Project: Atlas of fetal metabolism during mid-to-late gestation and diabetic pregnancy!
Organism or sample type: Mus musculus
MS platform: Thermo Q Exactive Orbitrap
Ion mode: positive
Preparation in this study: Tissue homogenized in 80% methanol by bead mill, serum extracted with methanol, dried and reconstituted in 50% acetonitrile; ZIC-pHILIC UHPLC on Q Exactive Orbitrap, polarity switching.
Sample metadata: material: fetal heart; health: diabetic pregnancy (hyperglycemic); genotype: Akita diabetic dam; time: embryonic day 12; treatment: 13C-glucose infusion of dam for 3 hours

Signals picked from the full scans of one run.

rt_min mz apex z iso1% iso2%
12.32 212.1750 4.8e4 - - -
12.32 138.0659 6.4e3 - - -
12.32 331.0010 5.8e3 - - -
12.32 246.2421 5.6e3 - - -
12.32 237.1226 5.1e3 - - -
12.38 147.1593 6.4e4 - - -
12.38 212.0098 4.3e4 - - -
12.38 84.0811 3.9e4 - - -
12.38 212.0534 3.7e4 - - -
12.38 289.0402 9.1e3 - - -
12.38 406.2210 7.8e3 - - -
12.38 342.1686 7.3e3 - - -
12.38 189.1227 7.2e3 - - -
12.43 147.0919 1.1e5 - - -
12.43 212.0592 1.0e5 1 8 -
12.43 147.0645 9.8e4 - - -
12.43 147.1302 8.0e4 1 8 -
12.43 147.1173 7.7e4 - - -
12.43 231.0685 6.0e4 - - -
12.43 267.1120 5.4e4 1 15 -
12.43 209.0743 5.2e4 - - -
12.43 266.0778 4.1e4 - - -
12.43 402.1631 3.6e4 - - -
12.43 147.0894 3.5e4 - - -
12.43 147.1203 3.3e4 - - -
12.43 210.1080 3.0e4 - - -
12.43 337.1686 2.8e4 - - -
12.43 267.0707 2.6e4 - - -
12.43 212.1390 2.5e4 - - -
12.43 317.2172 2.1e4 - - -
12.43 382.1988 2.0e4 - - -
12.43 147.1220 2.0e4 - - -
12.43 300.1937 1.9e4 - - -
12.43 168.0684 1.3e4 - - -
12.43 413.1634 1.2e4 - - -
12.43 307.0502 1.1e4 - - -
12.43 380.1806 1.0e4 - - -
12.43 380.1691 9.6e3 - - -
12.43 211.0719 9.4e3 - - -
12.43 142.1223 9.1e3 - - -
12.43 279.1005 8.7e3 - - -
12.43 184.1329 8.6e3 - - -
12.43 363.0451 7.8e3 - - -
12.43 247.0426 7.8e3 - - -
12.43 435.1450 7.5e3 - - -
12.43 443.1451 7.1e3 - - -
12.43 314.1781 7.0e3 - - -
12.43 169.0699 6.9e3 - - -
12.43 113.0598 6.1e3 - - -
12.43 222.1117 5.2e3 - - -
12.49 315.1573 1.4e5 - - -
12.49 315.1992 8.4e4 - - -
12.49 185.0682 7.1e4 - - -
12.49 191.1021 7.1e4 - - -
12.49 213.0937 6.8e4 - - -
12.49 359.1629 5.5e4 - - -
12.49 337.1810 5.5e4 - - -
12.49 251.1343 5.1e4 1 16 17
12.49 276.1948 4.7e4 1 22 -
12.49 315.1866 4.5e4 1 22 16
12.49 226.0855 4.5e4 - - -
12.49 212.0808 3.8e4 - - -
12.49 289.0525 3.6e4 - - -
12.49 423.1816 3.5e4 - - -
12.49 212.1362 3.4e4 - - -
12.49 129.1021 3.1e4 - - -
12.49 331.1640 3.1e4 - - -
12.49 173.1089 2.9e4 - - -
12.49 212.0497 2.6e4 - - -
12.49 353.1461 2.4e4 - - -
12.49 207.0504 2.4e4 - - -
12.49 207.0914 2.2e4 - - -
12.49 340.1882 2.1e4 - - -
12.49 369.0550 1.7e4 - - -
12.49 311.0344 1.7e4 - - -
12.49 477.2690 1.2e4 - - -
12.49 267.0582 1.2e4 - - -
12.49 229.0735 1.2e4 - - -
12.49 285.0683 1.1e4 - - -
12.49 435.1579 1.1e4 - - -
12.49 128.1068 1.1e4 - - -
12.49 527.2493 9.4e3 - - -
12.49 297.0399 9.2e3 - - -
12.49 264.1583 8.9e3 - - -
12.49 166.1433 8.7e3 - - -
12.49 368.2563 8.5e3 - - -
12.49 392.2860 7.4e3 - - -
12.49 239.1482 7.2e3 - - -
12.49 198.1485 6.8e3 - - -
12.49 447.3451 6.8e3 - - -
12.49 230.1741 6.6e3 - - -
12.49 469.0141 6.4e3 - - -
12.54 147.1324 1.1e5 1 6 -
12.54 147.0941 1.0e5 - - -
12.54 147.1076 7.9e4 - - -
12.54 225.0515 2.3e4 - - -
12.54 212.0776 2.2e4 - - -
12.54 212.1211 2.2e4 - - -
12.54 112.0757 1.1e4 - - -
12.54 273.0673 1.1e4 - - -
